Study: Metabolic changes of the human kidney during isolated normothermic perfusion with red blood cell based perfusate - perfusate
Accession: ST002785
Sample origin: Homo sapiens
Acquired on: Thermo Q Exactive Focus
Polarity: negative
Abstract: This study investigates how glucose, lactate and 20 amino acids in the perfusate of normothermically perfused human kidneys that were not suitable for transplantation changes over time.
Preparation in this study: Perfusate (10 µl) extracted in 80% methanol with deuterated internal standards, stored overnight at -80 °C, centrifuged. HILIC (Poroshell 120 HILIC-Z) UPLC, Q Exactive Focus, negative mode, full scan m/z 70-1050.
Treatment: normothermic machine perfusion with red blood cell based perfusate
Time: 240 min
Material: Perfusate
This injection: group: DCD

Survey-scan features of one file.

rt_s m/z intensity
95 157.872 2.5e5
95 348.104 6.1e4
95 101.981 3.7e4
95 88.040 3.3e4
95 183.005 3.2e4
95 173.957 3.1e4
95 332.084 8.9e4
95 428.103 8.8e4
96 251.879 2.3e5
96 121.039 1.0e5
96 160.914 3.9e4
97 283.078 2.8e4
97 253.877 1.1e5
97 219.907 8.3e4
97 221.905 3.9e4
97 154.916 2.7e4
98 115.004 1.9e5
98 113.022 1.3e5
98 113.097 9.2e4
98 353.160 9.1e4
98 236.971 7.0e4
98 173.072 5.4e4
98 103.040 1.6e5
98 263.074 1.0e5
98 223.020 6.6e4
98 232.979 4.7e4
98 145.098 4.2e4
98 123.012 3.6e4
98 101.024 1.3e5
98 176.817 1.3e5
98 92.034 7.9e4
98 181.009 7.8e4
98 180.999 4.8e4
98 274.820 4.5e4
98 114.020 4.4e4
98 268.031 3.4e4
99 142.917 6.7e4
99 143.991 3.8e4
99 272.822 3.3e4
99 135.047 6.6e4
99 147.005 3.7e4
99 119.000 3.3e4
99 450.084 3.2e4
99 197.031 3.2e4
99 199.824 3.0e4
100 178.815 2.0e5
100 235.974 5.4e4
100 217.003 3.2e4
100 180.813 8.7e4
100 119.069 3.4e4
100 164.056 5.7e4
100 240.064 5.2e4
100 201.822 4.8e4
101 300.094 3.8e4
101 217.878 3.5e4
101 148.989 3.0e4
101 115.004 1.9e5
102 254.961 3.9e4
102 127.040 1.3e5
102 214.022 4.0e4
102 145.087 3.2e4
102 254.015 2.9e4
102 119.070 2.8e4
102 129.019 1.8e5
102 115.004 1.8e5
102 230.870 1.7e5
103 127.001 2.3e5
103 190.859 6.9e4
103 242.176 6.6e4
103 213.784 3.4e4
103 247.892 3.0e4
103 228.873 2.3e5
103 245.895 1.9e5
103 159.102 1.3e5
103 192.856 5.2e4
103 232.868 4.6e4
104 125.900 6.9e4
104 131.071 6.2e4
104 163.008 3.3e4
104 404.058 2.8e4
104 218.876 1.7e5
104 360.115 8.6e4
104 153.992 3.7e4
104 346.034 2.8e4
105 193.854 1.9e5
105 136.863 1.4e5
105 171.831 1.1e5
105 229.119 9.0e4
105 130.087 8.9e4
105 344.037 6.6e4
105 208.935 4.5e4
105 292.115 2.8e4
105 169.834 2.2e5
105 167.837 1.7e5
105 143.868 5.0e4
105 220.873 4.9e4
105 226.997 4.3e4
106 165.837 1.0e5
106 195.851 3.9e4
106 145.866 2.8e4
106 105.019 5.8e4
106 243.135 4.1e4
107 209.949 3.1e4
107 235.809 3.5e4
108 180.842 6.4e4
108 300.376 3.3e4
109 125.900 4.8e4
109 407.033 5.6e4
109 137.072 4.4e4
110 178.844 6.2e4
111 153.868 9.2e4
111 138.890 6.6e4
111 235.120 5.5e4
111 208.789 2.8e4
112 192.078 3.7e4
113 155.865 6.0e4
113 150.075 3.4e4
113 208.921 6.9e4
113 161.072 3.6e4
113 134.853 3.4e4
113 134.080 3.1e4
113 421.070 2.8e4
113 125.900 2.7e4
114 148.096 9.9e4
114 165.894 9.3e4
114 196.903 5.4e4
114 179.902 3.8e4
114 333.131 3.1e4
114 209.129 2.8e4
114 163.896 9.2e4
114 177.905 5.1e4
115 121.944 2.1e5
115 151.043 1.3e5
115 116.010 5.2e4
115 197.038 7.5e4
115 199.035 6.9e4
115 233.918 6.7e4
115 254.997 6.0e4
115 201.906 5.0e4
115 258.991 4.7e4
115 231.921 4.6e4
115 235.915 3.3e4
115 279.960 3.2e4
115 461.048 3.0e4
115 162.914 2.8e4
115 140.872 2.8e4
115 216.854 1.8e5
115 174.887 1.2e5
115 256.994 8.3e4
115 338.067 4.1e4
115 176.884 3.8e4
115 217.854 3.7e4
116 124.984 1.3e5
116 336.071 1.2e5
116 152.939 6.4e4
116 154.947 4.5e4
116 100.933 1.6e5
116 176.983 1.1e5
116 128.950 9.1e4
116 230.013 8.2e4
116 186.973 3.5e4
116 173.957 3.1e4
117 131.944 2.0e5
117 205.160 1.6e5
117 113.926 8.7e4
117 232.979 4.1e4
117 133.923 3.7e4
117 97.965 1.1e5
117 299.026 3.3e4
117 404.058 3.0e4
117 201.017 3.0e4
117 166.022 1.2e5
117 118.969 9.2e4
117 180.033 6.1e4
117 135.047 3.7e4
118 207.012 5.3e4
118 239.129 5.2e4
118 260.023 3.4e4
118 144.967 2.8e4
118 249.099 4.6e4
118 280.070 4.4e4
118 368.081 3.0e4
118 224.077 7.6e4
118 223.020 5.5e4
118 299.201 4.5e4
118 278.073 3.9e4
118 428.102 3.7e4
118 266.151 3.4e4
118 229.020 3.2e4
118 186.044 3.0e4
119 236.096 1.3e5
119 118.933 9.3e4
119 312.172 8.1e4
119 185.049 5.7e4
119 140.986 5.5e4
119 95.980 3.9e4
119 173.990 3.8e4
119 136.991 3.6e4
120 120.035 1.0e5
120 309.174 8.1e4
120 339.326 7.7e4
120 160.046 6.8e4
120 99.926 4.4e4
120 194.049 4.3e4
120 353.200 4.1e4
120 160.061 2.8e4
120 377.236 2.4e5
120 158.049 1.9e5
120 365.267 1.8e5
120 367.358 1.3e5
120 303.233 1.3e5
120 171.012 1.1e5
120 326.187 9.2e4
120 168.053 8.5e4
120 309.280 7.9e4
120 297.279 6.2e4
120 110.976 6.1e4
120 307.264 5.2e4
120 381.373 5.0e4
120 192.033 4.3e4
120 250.112 4.1e4
120 363.251 4.0e4
120 305.248 3.9e4
120 88.004 3.7e4
120 192.990 3.3e4
120 311.295 2.4e5
120 222.080 1.9e5
120 297.153 1.8e5
120 341.222 1.4e5
120 94.990 1.1e5
120 179.057 8.5e4
120 225.069 7.0e4
120 327.233 6.5e4
120 395.389 6.1e4
120 236.055 5.9e4
120 343.266 5.7e4
120 343.219 5.6e4
120 133.992 4.4e4
120 295.264 3.9e4
120 144.969 3.3e4
120 152.048 3.2e4
120 159.066 3.1e4
121 345.281 2.5e5
121 267.233 2.3e5
121 213.964 1.7e5
121 343.285 1.6e5
121 229.058 1.5e5
121 293.179 1.0e5
121 539.504 9.9e4
121 315.041 8.9e4
121 344.285 8.7e4
121 315.209 7.7e4
121 404.014 7.6e4
121 268.801 7.3e4
121 349.205 7.1e4
121 289.193 6.6e4
121 329.270 6.6e4
121 341.269 5.9e4
121 375.220 5.9e4
121 277.059 5.5e4
121 131.957 5.4e4
121 204.029 5.3e4
121 169.064 4.8e4
121 570.350 4.8e4
121 378.312 4.4e4
121 270.088 4.3e4
121 212.839 4.2e4
121 266.804 4.1e4
121 302.066 3.8e4
121 197.031 3.5e4
121 217.030 3.4e4
121 218.991 3.4e4
121 143.022 3.4e4
121 321.041 3.3e4
121 202.960 3.3e4
121 238.093 2.9e4
121 303.039 2.7e4
121 337.236 2.5e5
121 313.191 2.5e5
121 225.007 2.4e5
121 349.352 2.1e5
121 336.374 1.5e5
121 239.202 1.4e5
121 280.992 1.2e5
121 511.473 1.1e5
121 301.238 9.4e4
121 137.024 8.4e4
121 326.048 7.5e4
121 337.205 7.3e4
121 365.237 7.2e4
121 315.382 7.2e4
121 315.188 7.0e4
121 197.060 6.7e4
121 542.318 6.6e4
121 377.450 4.7e4
121 302.984 4.7e4
121 279.994 4.6e4
121 171.008 4.1e4
121 335.367 3.6e4
121 305.225 3.6e4
121 166.860 3.5e4
121 140.046 3.2e4
121 171.102 2.5e5
121 225.186 1.6e5
121 313.386 1.5e5
121 510.611 1.2e5
121 312.330 1.1e5
121 215.033 1.0e5
121 187.097 8.7e4
121 338.961 8.2e4
121 289.341 7.2e4
121 323.189 7.0e4
121 173.082 6.3e4
121 251.352 6.2e4
121 287.222 4.0e4
121 179.083 3.6e4
121 209.057 3.5e4
121 299.222 3.5e4
122 213.186 2.3e5
122 327.253 1.4e5
122 272.063 1.1e5
122 238.343 6.6e4
122 152.002 6.3e4
122 340.958 5.2e4
122 313.238 5.1e4
122 397.332 4.2e4
122 157.976 4.1e4
122 425.363 3.8e4
122 99.962 3.8e4
122 178.959 3.0e4
122 150.886 2.5e5
122 152.884 2.4e5
122 108.902 1.1e5
122 210.842 9.3e4
122 439.969 8.2e4
122 154.881 7.6e4
122 300.376 6.4e4
122 248.080 6.2e4
122 214.047 6.1e4
122 280.937 5.7e4
122 117.983 5.5e4
122 201.983 4.5e4
122 197.154 3.8e4
122 119.980 3.6e4
122 252.039 2.9e4
122 411.347 2.8e4
122 168.857 2.8e4
122 116.004 2.4e5
122 297.243 1.7e5
122 96.922 1.7e5
122 185.154 1.5e5
122 118.001 1.5e5
122 145.050 1.1e5
122 138.875 1.0e5
122 241.012 9.4e4
122 437.972 7.2e4
122 110.899 6.4e4
122 269.212 6.2e4
122 208.845 6.2e4
122 384.007 5.5e4
122 270.798 5.2e4
122 228.963 5.1e4
122 226.966 4.7e4
122 222.315 3.6e4
122 395.988 3.2e4
122 368.002 2.9e4
122 366.004 2.8e4
123 315.196 8.4e4
123 183.139 8.1e4
123 313.181 7.5e4
123 299.259 5.9e4
123 136.898 3.9e4
123 295.228 3.5e4
123 243.009 2.8e4
123 169.123 5.2e4
123 271.228 4.8e4
123 329.152 1.8e5
123 210.088 1.3e5
123 135.093 6.6e4
123 217.144 5.7e4
123 163.040 4.4e4
123 356.171 4.2e4
123 192.078 3.5e4
123 153.092 3.4e4
124 149.108 2.5e5
124 193.108 1.4e5
124 140.872 5.6e4
124 153.868 5.6e4
124 178.815 3.3e4
124 182.825 3.0e4
124 141.092 9.4e4
124 167.837 5.9e4
124 155.108 4.8e4
124 171.831 4.7e4
124 125.900 4.1e4
124 126.905 3.4e4
124 178.844 3.1e4
124 577.484 2.9e4
125 421.070 1.3e5
125 136.877 1.0e5
